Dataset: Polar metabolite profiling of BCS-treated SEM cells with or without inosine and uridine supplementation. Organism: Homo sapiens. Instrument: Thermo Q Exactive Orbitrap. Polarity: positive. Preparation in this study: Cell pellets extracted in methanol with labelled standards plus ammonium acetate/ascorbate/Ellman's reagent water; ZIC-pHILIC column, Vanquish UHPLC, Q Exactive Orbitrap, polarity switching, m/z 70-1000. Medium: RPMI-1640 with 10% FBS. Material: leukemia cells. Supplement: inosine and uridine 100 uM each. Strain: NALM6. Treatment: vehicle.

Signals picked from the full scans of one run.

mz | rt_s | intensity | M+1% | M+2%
414.269 | 6 | 9.2e4 | - | -
549.233 | 8 | 9.0e4 | - | -
322.318 | 8 | 8.9e4 | - | -
338.368 | 9 | 1.2e5 | - | -
647.644 | 9 | 1.2e5 | - | -
278.121 | 9 | 1.1e5 | - | -
75.074 | 9 | 6.9e4 | - | -
537.192 | 10 | 6.8e5 | - | -
212.143 | 10 | 1.0e5 | - | -
252.102 | 10 | 1.0e5 | - | -
139.112 | 10 | 7.2e4 | - | -
420.116 | 12 | 9.6e4 | - | -
403.118 | 13 | 3.1e5 | 32 | -
319.078 | 13 | 1.3e5 | - | -
138.055 | 13 | 8.6e4 | - | -
172.116 | 13 | 6.7e4 | - | -
311.179 | 14 | 4.7e5 | 29 | -
164.067 | 14 | 6.0e4 | - | -
234.091 | 14 | 6.0e4 | - | -
383.217 | 15 | 7.9e4 | - | -
353.935 | 15 | 7.1e4 | - | -
237.169 | 15 | 6.1e4 | - | -
195.186 | 16 | 1.4e5 | - | -
115.075 | 16 | 5.4e4 | - | -
167.154 | 18 | 1.6e5 | - | -
271.115 | 18 | 1.5e5 | - | -
261.121 | 18 | 8.9e4 | - | -
124.039 | 18 | 6.8e4 | - | -
90.091 | 18 | 6.1e4 | - | -
283.078 | 19 | 7.6e5 | 19 | -
254.108 | 19 | 5.2e5 | - | -
91.054 | 19 | 3.2e5 | - | -
238.122 | 19 | 9.0e4 | - | -
538.163 | 19 | 8.5e4 | - | -
153.139 | 19 | 7.2e4 | - | -
181.170 | 20 | 2.4e5 | - | -
255.100 | 20 | 1.3e5 | - | -
223.217 | 20 | 1.0e5 | - | -
395.995 | 20 | 9.4e4 | - | -
163.050 | 20 | 6.7e4 | - | -
413.021 | 21 | 6.9e4 | - | -
753.406 | 21 | 6.0e4 | - | -
751.408 | 22 | 1.2e5 | - | -
251.000 | 22 | 7.6e4 | - | -
283.175 | 23 | 7.1e4 | - | -
341.360 | 23 | 5.8e4 | - | -
155.045 | 25 | 8.9e4 | - | -
200.184 | 25 | 8.4e4 | - | -
173.201 | 25 | 6.5e4 | - | -
156.081 | 27 | 2.0e5 | - | -
752.404 | 27 | 1.2e5 | - | -
184.112 | 27 | 9.6e4 | - | -
267.083 | 28 | 3.8e5 | - | -
241.154 | 28 | 8.8e4 | - | -
306.300 | 28 | 5.8e4 | - | -
182.118 | 28 | 4.9e4 | - | -
548.504 | 29 | 9.3e5 | 43 | -
145.076 | 29 | 2.6e5 | - | -
269.084 | 29 | 1.0e5 | - | -
127.050 | 29 | 6.8e4 | - | -
648.506 | 29 | 6.0e4 | - | -
161.132 | 29 | 5.2e4 | - | -
358.367 | 31 | 5.5e5 | - | -
330.336 | 31 | 2.5e5 | - | -
85.076 | 31 | 1.4e5 | - | -
114.055 | 31 | 7.3e4 | - | -
343.154 | 31 | 6.4e4 | - | -
172.097 | 31 | 5.7e4 | - | -
475.414 | 32 | 8.5e4 | - | -
403.232 | 32 | 5.7e4 | - | -
232.093 | 32 | 5.1e4 | - | -
246.242 | 33 | 4.0e5 | 18 | -
218.211 | 33 | 3.0e5 | - | -
768.552 | 33 | 5.4e4 | - | -
270.279 | 33 | 5.0e4 | - | -
367.132 | 34 | 7.9e4 | - | -
90.091 | 35 | 8.3e4 | - | -
123.040 | 37 | 9.6e4 | - | -
147.117 | 37 | 6.6e4 | - | -
331.340 | 37 | 6.3e4 | - | -
359.371 | 38 | 1.5e5 | - | -
312.253 | 38 | 5.9e4 | - | -
263.081 | 39 | 2.1e5 | - | -
685.434 | 39 | 1.4e5 | - | -
647.514 | 39 | 1.4e5 | 59 | -
619.441 | 39 | 1.2e5 | - | -
550.510 | 39 | 9.9e4 | - | -
163.050 | 39 | 5.3e4 | - | -
72.050 | 40 | 4.7e5 | - | -
71.938 | 40 | 3.0e5 | - | -
72.162 | 40 | 9.4e4 | - | -
393.290 | 41 | 6.3e4 | - | -
114.066 | 41 | 5.5e4 | - | -
647.530 | 41 | 5.4e4 | - | -
255.159 | 41 | 5.0e4 | - | -
253.216 | 43 | 5.6e4 | - | -
73.716 | 44 | 6.7e4 | - | -
377.325 | 45 | 5.8e4 | - | -
415.211 | 45 | 5.6e4 | - | -
156.029 | 45 | 4.7e4 | - | -
237.169 | 46 | 8.4e4 | - | -
648.404 | 46 | 6.6e4 | - | -
302.244 | 46 | 6.2e4 | - | -
445.335 | 46 | 4.9e4 | - | -
733.555 | 46 | 4.7e4 | - | -
195.138 | 47 | 7.4e4 | - | -
449.337 | 47 | 6.3e4 | - | -
165.018 | 47 | 5.3e4 | - | -
621.494 | 47 | 4.8e4 | - | -
260.185 | 49 | 8.0e4 | - | -
197.117 | 49 | 6.2e4 | - | -
230.202 | 49 | 5.7e4 | - | -
144.138 | 49 | 5.6e4 | - | -
117.102 | 49 | 5.5e4 | - | -
154.086 | 49 | 4.8e4 | - | -
445.977 | 49 | 4.7e4 | - | -
224.164 | 50 | 5.8e4 | - | -
439.381 | 50 | 5.1e4 | - | -
212.172 | 51 | 6.6e4 | - | -
172.097 | 51 | 6.0e4 | - | -
319.284 | 51 | 5.6e4 | - | -
222.112 | 51 | 5.1e4 | - | -
299.257 | 53 | 6.3e4 | - | -
285.289 | 53 | 5.5e4 | - | -
133.086 | 53 | 4.7e4 | - | -
343.295 | 55 | 7.4e4 | - | -
165.127 | 55 | 4.6e4 | - | -
126.055 | 56 | 6.1e4 | - | -
537.536 | 56 | 6.0e4 | - | -
214.144 | 56 | 6.0e4 | - | -
147.117 | 56 | 5.7e4 | - | -
708.484 | 57 | 1.1e5 | - | -
293.195 | 57 | 5.7e4 | - | -
140.034 | 57 | 5.0e4 | - | -
565.566 | 58 | 8.0e4 | - | -
229.143 | 58 | 5.6e4 | - | -
200.128 | 59 | 9.1e4 | - | -
100.076 | 59 | 6.3e4 | - | -
227.175 | 59 | 6.3e4 | - | -
139.075 | 59 | 6.3e4 | - | -
448.363 | 59 | 6.2e4 | - | -
658.508 | 59 | 6.2e4 | - | -
90.055 | 59 | 5.8e4 | - | -
179.107 | 61 | 6.9e4 | - | -
392.313 | 61 | 5.6e4 | - | -
98.984 | 61 | 5.5e4 | - | -
151.112 | 61 | 5.1e4 | - | -
312.253 | 61 | 5.1e4 | - | -
140.082 | 62 | 2.0e5 | - | -
156.077 | 62 | 1.2e5 | - | -
103.087 | 62 | 1.0e5 | - | -
533.388 | 62 | 8.0e4 | - | -
556.441 | 62 | 6.2e4 | - | -
651.470 | 62 | 5.7e4 | - | -
215.183 | 62 | 5.7e4 | - | -
89.060 | 62 | 5.3e4 | - | -
283.190 | 63 | 6.9e4 | - | -
445.978 | 63 | 5.6e4 | - | -
197.117 | 63 | 5.0e4 | - | -
434.311 | 64 | 8.0e4 | - | -
416.264 | 64 | 5.9e4 | - | -
198.113 | 64 | 5.5e4 | - | -
182.118 | 64 | 5.4e4 | - | -
163.050 | 64 | 5.3e4 | - | -
154.086 | 64 | 4.9e4 | - | -
336.311 | 65 | 8.2e4 | - | -
293.195 | 65 | 7.3e4 | - | -
253.216 | 65 | 5.8e4 | - | -
619.525 | 67 | 7.6e4 | - | -
343.154 | 67 | 6.8e4 | - | -
156.029 | 68 | 4.6e4 | - | -
448.363 | 69 | 5.0e4 | - | -
83.085 | 70 | 6.5e4 | - | -
354.248 | 70 | 6.3e4 | - | -
338.157 | 70 | 5.4e4 | - | -
430.243 | 70 | 5.4e4 | - | -
815.698 | 70 | 5.4e4 | - | -
477.368 | 70 | 5.1e4 | - | -
782.566 | 71 | 6.0e4 | - | -
88.021 | 71 | 4.8e4 | - | -
85.076 | 73 | 3.3e5 | - | -
283.175 | 73 | 1.0e5 | - | -
112.076 | 73 | 7.4e4 | - | -
223.096 | 73 | 6.3e4 | - | -
300.216 | 73 | 5.8e4 | - | -
367.268 | 73 | 4.7e4 | - | -
278.247 | 74 | 2.6e5 | - | -
193.144 | 74 | 7.8e4 | - | -
184.133 | 74 | 7.2e4 | - | -
257.222 | 74 | 5.9e4 | - | -
213.168 | 74 | 5.5e4 | - | -
254.121 | 74 | 5.4e4 | - | -
214.144 | 74 | 5.2e4 | - | -
135.102 | 75 | 8.9e4 | - | -
283.190 | 75 | 7.0e4 | - | -
173.137 | 75 | 5.8e4 | - | -
144.138 | 75 | 5.7e4 | - | -
81.070 | 75 | 5.6e4 | - | -
167.081 | 75 | 5.1e4 | - | -
313.284 | 75 | 5.0e4 | - | -
152.107 | 75 | 4.7e4 | - | -
216.159 | 76 | 9.5e4 | - | -
133.079 | 76 | 8.0e4 | - | -
239.128 | 76 | 7.1e4 | - | -
343.187 | 76 | 6.7e4 | - | -
489.361 | 76 | 6.6e4 | - | -
101.060 | 76 | 6.0e4 | - | -
165.091 | 77 | 7.5e4 | - | -
272.185 | 77 | 6.7e4 | - | -
164.067 | 77 | 6.4e4 | - | -
285.206 | 77 | 5.7e4 | - | -
439.382 | 77 | 4.9e4 | - | -
338.320 | 77 | 4.7e4 | - | -
130.086 | 79 | 6.9e4 | - | -
243.206 | 79 | 6.3e4 | - | -
191.164 | 79 | 5.6e4 | - | -
245.138 | 79 | 5.5e4 | - | -
198.113 | 79 | 5.4e4 | - | -
437.373 | 79 | 5.3e4 | - | -
222.112 | 79 | 4.9e4 | - | -
344.227 | 80 | 1.3e5 | - | -
614.482 | 80 | 8.2e4 | - | -
383.217 | 80 | 6.5e4 | - | -
298.127 | 80 | 5.7e4 | - | -
194.162 | 80 | 5.4e4 | - | -
170.081 | 80 | 5.2e4 | - | -
125.096 | 80 | 5.1e4 | - | -
621.439 | 81 | 8.9e4 | - | -
290.240 | 81 | 7.8e4 | - | -
115.075 | 81 | 6.4e4 | - | -
185.092 | 81 | 6.1e4 | - | -
186.112 | 82 | 5.8e4 | - | -
142.086 | 83 | 8.9e4 | - | -
188.128 | 83 | 8.3e4 | - | -
512.415 | 83 | 6.7e4 | - | -
326.305 | 83 | 6.6e4 | - | -
416.264 | 83 | 5.3e4 | - | -
356.279 | 85 | 8.0e4 | - | -
279.251 | 85 | 5.9e4 | - | -
126.055 | 85 | 5.1e4 | - | -
188.092 | 85 | 4.9e4 | - | -
297.242 | 86 | 6.3e4 | - | -
227.175 | 86 | 6.0e4 | - | -
376.318 | 86 | 5.6e4 | - | -
329.153 | 86 | 5.5e4 | - | -
277.179 | 86 | 5.3e4 | - | -
398.374 | 86 | 4.9e4 | - | -
99.055 | 87 | 6.6e4 | - | -
302.243 | 87 | 6.3e4 | - | -
211.096 | 87 | 5.5e4 | - | -
200.201 | 87 | 5.1e4 | - | -
131.162 | 88 | 1.4e5 | - | -
244.154 | 88 | 8.1e4 | - | -
295.153 | 88 | 7.3e4 | - | -
147.117 | 88 | 5.9e4 | - | -
160.097 | 88 | 5.8e4 | - | -
117.102 | 88 | 5.5e4 | - | -
194.154 | 88 | 4.7e4 | - | -
280.100 | 89 | 1.2e5 | - | -
368.263 | 89 | 9.2e4 | - | -
294.206 | 89 | 6.7e4 | - | -
139.112 | 89 | 6.6e4 | - | -
270.115 | 89 | 6.2e4 | - | -
392.313 | 89 | 6.2e4 | - | -
154.086 | 89 | 5.6e4 | - | -
312.253 | 89 | 5.2e4 | - | -
81.070 | 89 | 4.7e4 | - | -
300.201 | 91 | 1.4e5 | - | -
258.170 | 91 | 6.3e4 | - | -
283.190 | 91 | 6.1e4 | - | -
196.126 | 91 | 5.7e4 | - | -
328.175 | 91 | 5.4e4 | - | -
355.224 | 91 | 4.9e4 | - | -
173.201 | 92 | 5.4e4 | - | -
122.071 | 93 | 1.1e5 | - | -
476.306 | 93 | 9.4e4 | - | -
518.257 | 93 | 5.9e4 | - | -
89.060 | 93 | 5.9e4 | - | -
165.127 | 93 | 4.8e4 | - | -
186.113 | 93 | 4.5e4 | - | -
256.175 | 94 | 1.3e5 | - | -
384.295 | 94 | 1.2e5 | - | -
328.295 | 94 | 1.1e5 | - | -
227.128 | 94 | 8.1e4 | - | -
167.107 | 94 | 8.0e4 | - | -
154.050 | 94 | 8.0e4 | - | -
393.290 | 94 | 6.5e4 | - | -
172.097 | 94 | 6.1e4 | - | -
113.071 | 94 | 5.9e4 | - | -
123.117 | 94 | 5.5e4 | - | -
125.096 | 94 | 5.5e4 | - | -
255.159 | 94 | 5.1e4 | - | -
174.112 | 94 | 4.8e4 | - | -
71.939 | 95 | 8.7e5 | - | -
128.071 | 95 | 1.4e5 | - | -
156.102 | 95 | 1.0e5 | - | -
154.990 | 95 | 8.6e4 | - | -
258.206 | 95 | 7.6e4 | - | -
127.112 | 95 | 6.8e4 | - | -
172.116 | 95 | 5.6e4 | - | -
141.066 | 95 | 5.1e4 | - | -
169.134 | 95 | 4.9e4 | - | -
312.326 | 95 | 4.8e4 | - | -
251.185 | 97 | 2.2e5 | - | -
484.254 | 97 | 8.3e4 | - | -
398.178 | 97 | 5.7e4 | - | -
71.086 | 97 | 5.4e4 | - | -
430.243 | 97 | 5.1e4 | - | -
212.173 | 97 | 5.1e4 | - | -
415.211 | 97 | 5.0e4 | - | -
312.126 | 98 | 9.1e4 | - | -
152.034 | 98 | 8.5e4 | - | -
152.071 | 98 | 7.5e4 | - | -
709.490 | 98 | 6.7e4 | - | -
193.122 | 98 | 6.4e4 | - | -
165.018 | 98 | 6.4e4 | - | -
520.333 | 98 | 6.1e4 | - | -
384.310 | 98 | 6.0e4 | - | -
648.506 | 98 | 4.9e4 | - | -
169.086 | 99 | 8.6e4 | - | -
844.434 | 99 | 7.9e4 | - | -
403.232 | 99 | 5.7e4 | - | -
158.081 | 99 | 5.2e4 | - | -
186.222 | 99 | 4.5e4 | - | -
267.195 | 100 | 8.9e4 | - | -
240.152 | 100 | 8.0e4 | - | -
274.164 | 100 | 4.9e4 | - | -
432.280 | 101 | 9.5e4 | - | -
522.252 | 101 | 8.1e4 | - | -
269.211 | 103 | 9.3e4 | - | -
85.076 | 104 | 6.9e5 | - | -
219.057 | 104 | 1.5e5 | - | -
614.570 | 104 | 1.1e5 | - | -
838.555 | 105 | 1.0e6 | 44 | -
339.289 | 106 | 9.0e5 | 24 | -
385.273 | 107 | 3.4e5 | - | -
625.518 | 107 | 3.2e5 | - | -
84.620 | 108 | 7.6e5 | - | -
81.394 | 108 | 7.6e5 | - | -
745.012 | 108 | 5.9e5 | - | -
837.546 | 108 | 5.4e5 | - | -
852.593 | 108 | 4.2e5 | - | -
644.107 | 108 | 4.1e5 | - | -
673.458 | 110 | 7.3e5 | - | -
868.590 | 110 | 6.3e5 | 128 | -
860.589 | 110 | 4.7e5 | - | -
921.117 | 110 | 4.2e5 | - | -
658.783 | 110 | 3.3e5 | - | -
676.301 | 111 | 8.6e5 | - | -
789.035 | 111 | 7.1e5 | 98 | -
805.535 | 111 | 7.0e5 | 81 | -
824.565 | 111 | 6.6e5 | 94 | -
802.550 | 111 | 6.4e5 | 98 | -
717.486 | 111 | 6.2e5 | - | -
832.556 | 111 | 5.5e5 | - | -
827.550 | 111 | 5.4e5 | - | -
739.497 | 111 | 5.3e5 | - | -
725.484 | 111 | 5.1e5 | - | -
620.088 | 111 | 4.4e5 | - | -
468.818 | 112 | 9.8e5 | - | -
446.303 | 112 | 9.4e5 | - | -
793.592 | 112 | 8.4e5 | - | -
939.597 | 112 | 8.4e5 | 113 | -
783.524 | 112 | 8.3e5 | - | -
876.587 | 112 | 8.2e5 | 133 | -
515.007 | 112 | 8.0e5 | 77 | -
810.549 | 112 | 7.9e5 | 114 | -
658.291 | 112 | 7.8e5 | - | -
667.944 | 112 | 7.7e5 | - | -
698.955 | 112 | 7.7e5 | - | -
846.575 | 112 | 7.5e5 | - | -
814.038 | 112 | 6.8e5 | - | -
744.509 | 112 | 6.3e5 | - | -
798.597 | 112 | 6.2e5 | - | -
853.047 | 112 | 6.0e5 | - | -
592.396 | 112 | 6.0e5 | - | -
742.536 | 112 | 6.0e5 | - | -
849.562 | 112 | 5.9e5 | - | -
629.549 | 112 | 5.4e5 | - | -
822.634 | 112 | 5.2e5 | - | -
578.522 | 112 | 5.1e5 | - | -
903.574 | 112 | 4.7e5 | - | -
912.616 | 112 | 4.7e5 | - | -
674.285 | 113 | 1.0e6 | - | -
818.509 | 113 | 9.1e5 | - | -
545.026 | 113 | 7.9e5 | - | -
831.035 | 113 | 7.7e5 | - | -
820.620 | 113 | 7.5e5 | - | -
770.010 | 113 | 6.6e5 | - | -
812.544 | 113 | 6.4e5 | - | -
878.605 | 113 | 6.4e5 | - | -
898.600 | 113 | 6.1e5 | - | -
565.374 | 113 | 6.0e5 | - | -
754.534 | 113 | 5.9e5 | - | -
818.607 | 113 | 5.8e5 | - | -
712.469 | 113 | 5.5e5 | - | -
888.074 | 113 | 5.4e5 | - | -
776.553 | 113 | 4.9e5 | - | -
890.606 | 113 | 4.9e5 | 129 | -
540.346 | 113 | 4.8e5 | - | -
